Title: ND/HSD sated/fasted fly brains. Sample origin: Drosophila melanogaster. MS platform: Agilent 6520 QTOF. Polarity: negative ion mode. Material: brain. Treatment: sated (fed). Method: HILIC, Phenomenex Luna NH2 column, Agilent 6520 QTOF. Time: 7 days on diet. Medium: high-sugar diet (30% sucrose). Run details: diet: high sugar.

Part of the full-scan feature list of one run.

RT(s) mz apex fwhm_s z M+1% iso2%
1644 596.810 1.2e3 11 - - -
1644 773.426 1.0e3 10 - - -
1644 669.447 8.7e2 13 - - -
1644 825.399 8.1e2 13 1 57 -
1644 192.071 6.9e2 33 - - -
1644 521.847 6.4e2 15 - - -
1645 933.747 1.6e3 11 1 21 -
1645 314.901 1.2e3 7 - - -
1645 693.447 8.6e2 11 1 55 -
1645 933.084 8.2e2 12 - - -
1645 623.820 6.9e2 49 - - -
1645 849.406 6.6e2 7 1 59 -
1646 313.907 1.0e3 53 - - -
1646 929.396 9.0e2 9 1 54 -
1646 825.408 7.5e2 10 1 62 -
1647 775.458 1.5e3 10 1 49 -
1647 801.411 9.8e2 9 - - -
1647 700.802 9.1e2 13 - - -
1647 784.514 8.7e2 9 1 55 -
1647 337.064 8.5e2 41 - - -
1647 749.444 7.0e2 7 - - -
1648 671.466 1.7e3 10 1 42 -
1648 827.418 1.7e3 10 1 47 -
1648 933.417 1.4e3 14 1 67 -
1648 931.414 1.1e3 9 1 72 -
1648 225.514 9.8e2 19 - - -
1648 595.795 9.4e2 7 - - -
1648 782.497 7.9e2 16 1 66 -
1648 249.158 7.2e2 13 - - -
1648 646.451 6.6e2 5 - - -
1649 784.507 8.7e2 23 1 55 -
1649 786.526 7.6e2 22 - - -
1649 1009.387 6.8e2 8 - - -
1649 168.966 6.4e2 12 - - -
1650 416.271 1.2e3 42 - - -
1650 644.505 1.1e3 11 - - -
1650 502.837 1.1e3 122 - - -
1650 171.142 8.7e2 8 - - -
1650 249.974 7.4e2 22 - - -
1651 699.494 2.0e3 11 - - -
1651 213.011 1.7e3 7 - - -
1651 855.447 1.7e3 14 1 51 -
1651 353.859 1.4e3 41 - - -
1651 293.176 9.2e2 42 - - -
1651 613.787 8.6e2 42 - - -
1651 256.236 7.7e2 18 - - -
1651 777.467 7.6e2 14 1 70 41
1651 295.884 7.5e2 7 - - -
1651 330.980 6.7e2 13 - - -
1651 701.791 6.6e2 12 - - -
1652 673.483 1.4e3 9 1 38 -
1652 829.435 1.3e3 11 1 52 35
1652 644.497 1.0e3 11 - - -
1652 476.304 7.1e2 5 - - -
1652 319.890 7.0e2 8 - - -
1653 340.895 8.5e2 7 - - -
1653 553.270 6.4e2 8 - - -
1654 330.913 1.6e3 78 - - -
1654 631.253 1.3e3 11 1 61 -
1654 859.531 9.0e2 12 - - -
1654 700.504 8.2e2 6 1 46 -
1655 475.300 1.6e3 12 - - -
1655 276.929 9.0e2 25 - - -
1656 212.915 1.0e3 7 - - -
1656 742.538 9.7e2 22 1 52 -
1656 691.976 9.7e2 22 - - -
1656 734.766 8.3e2 95 - - -
1656 271.878 6.7e2 11 - - -
1656 477.305 6.4e2 8 - - -
1657 477.840 1.9e3 110 - - -
1657 283.264 1.9e3 25 - - -
1657 416.873 1.8e3 99 - - -
1657 215.016 1.0e3 9 - - -
1657 319.887 8.2e2 21 - - -
1657 479.330 7.4e2 5 - - -
1657 561.811 6.9e2 5 - - -
1657 356.844 6.6e2 11 - - -
1658 356.995 9.1e2 80 - - -
1658 432.833 8.2e2 47 - - -
1658 544.846 6.9e2 46 - - -
1658 856.443 6.8e2 5 - - -
1658 614.785 6.4e2 54 - - -
1659 285.049 1.3e3 67 - - -
1659 285.096 1.1e3 10 - - -
1659 209.067 8.0e2 10 - - -
1660 314.902 1.3e3 20 - - -
1660 622.822 9.7e2 66 - - -
1660 380.974 6.7e2 18 - - -
1660 306.076 6.5e2 14 - - -
1661 656.792 2.0e3 147 1 54 -
1661 265.148 1.7e3 25 - - -
1661 441.871 1.6e3 34 - - -
1661 215.013 1.2e3 11 - - -
1661 596.807 1.2e3 32 - - -
1661 199.171 8.1e2 30 - - -
1661 192.069 7.3e2 20 - - -
1661 362.896 7.0e2 25 - - -
1662 728.558 9.2e2 19 - - -
1663 211.927 8.6e2 22 - - -
1664 364.889 1.6e3 52 - - -
1664 700.798 8.7e2 65 - - -
1664 630.795 8.1e2 74 - - -
1665 640.782 9.4e2 51 - - -
1665 272.879 9.2e2 19 - - -
1665 417.074 6.8e2 55 - - -
1665 494.954 6.7e2 16 - - -
1666 275.881 7.6e2 47 - - -
1666 176.979 7.5e2 8 - - -
1667 317.889 7.8e2 15 - - -
1667 593.779 6.3e2 86 - - -
1668 150.937 1.7e3 65 - - -
1668 225.510 1.0e3 6 - - -
1668 366.887 9.8e2 73 - - -
1668 431.834 9.7e2 35 - - -
1668 1015.982 8.4e2 6 - - -
1668 708.771 6.8e2 35 - - -
1669 413.824 2.1e3 25 - - -
1669 138.937 1.2e3 65 - - -
1669 492.799 6.8e2 76 - - -
1670 291.086 1.3e3 95 - - -
1670 198.953 9.3e2 9 - - -
1670 116.998 8.6e2 49 - - -
1671 152.931 1.1e3 73 - - -
1671 177.039 8.0e2 52 - - -
1671 276.881 7.7e2 7 - - -
1672 209.934 1.0e3 34 - - -
1672 215.019 7.8e2 12 - - -
1672 313.905 7.1e2 8 - - -
1672 491.797 6.4e2 8 - - -
1673 227.204 7.5e2 9 - - -
1674 595.784 1.2e3 37 - - -
1674 254.909 9.8e2 18 - - -
1674 227.201 7.5e2 18 - - -
1675 880.021 2.0e3 27 1 26 -
1675 691.974 1.7e3 4 - - -
1675 120.039 1.4e3 5 - - -
1675 968.002 1.3e3 31 - - -
1675 1002.923 1.2e3 76 - - -
1675 339.899 1.2e3 48 - - -
1675 1030.011 1.1e3 57 - - -
1675 983.997 1.0e3 36 - - -
1675 225.512 8.4e2 18 - - -
1675 141.016 8.3e2 30 - - -
1676 354.857 1.5e3 35 - - -
1676 613.788 7.9e2 23 - - -
1677 723.979 1.1e3 11 - - -
1677 254.906 1.0e3 54 - - -
1677 198.956 9.4e2 8 - - -
1677 550.770 8.5e2 28 - - -
1677 247.049 7.7e2 17 - - -
1677 289.908 6.9e2 36 - - -
1678 215.012 7.9e2 8 - - -
1678 340.895 7.1e2 21 - - -
1679 134.973 9.0e2 28 - - -
1679 115.078 7.9e2 15 - - -
1679 381.910 6.4e2 9 - - -
1680 697.471 9.3e2 23 - - -
1680 235.921 6.8e2 7 - - -
1681 233.045 1.0e3 15 - - -
1681 810.461 8.4e2 53 - - -
1682 710.975 1.4e3 158 - - -
1682 811.462 8.3e2 13 - - -
1682 697.962 7.4e2 6 2 75 -
1682 129.091 6.3e2 37 - - -
1683 293.176 9.8e2 86 - - -
1683 212.917 9.0e2 7 - - -
1683 797.950 7.9e2 16 2 85 -
1683 726.788 6.6e2 54 - - -
1684 723.480 1.8e3 182 - - -
1684 285.045 1.4e3 11 - - -
1686 596.814 1.3e3 14 - - -
1687 208.070 1.6e3 42 - - -
1687 614.781 7.1e2 43 - - -
1688 723.983 1.6e3 36 2 87 -
1688 711.474 1.1e3 40 - - -
1689 710.473 1.5e3 71 1 54 -
1689 810.964 7.4e2 29 - - -
1690 225.010 1.6e3 6 - - -
1691 553.818 1.4e3 361 - - -
1691 432.834 6.9e2 53 - - -
1693 372.865 9.7e2 64 - - -
1693 937.486 8.6e2 19 - - -
1693 195.031 6.9e2 13 - - -
1695 208.067 1.3e3 9 - - -
1695 595.788 1.1e3 18 - - -
1695 253.022 8.6e2 28 - - -
1696 413.825 1.5e3 17 - - -
1696 520.847 1.3e3 135 - - -
1696 122.032 9.3e2 20 - - -
1697 166.022 1.0e3 20 - - -
1697 212.912 9.4e2 8 - - -
1697 270.933 7.5e2 8 - - -
1698 314.904 1.3e3 45 - - -
1698 353.860 1.1e3 26 - - -
1699 468.239 1.3e3 23 - - -
1699 596.799 1.0e3 14 - - -
1700 710.968 1.1e3 9 - - -
1700 672.751 6.6e2 16 - - -
1701 254.908 9.5e2 14 - - -
1701 400.859 7.0e2 37 - - -
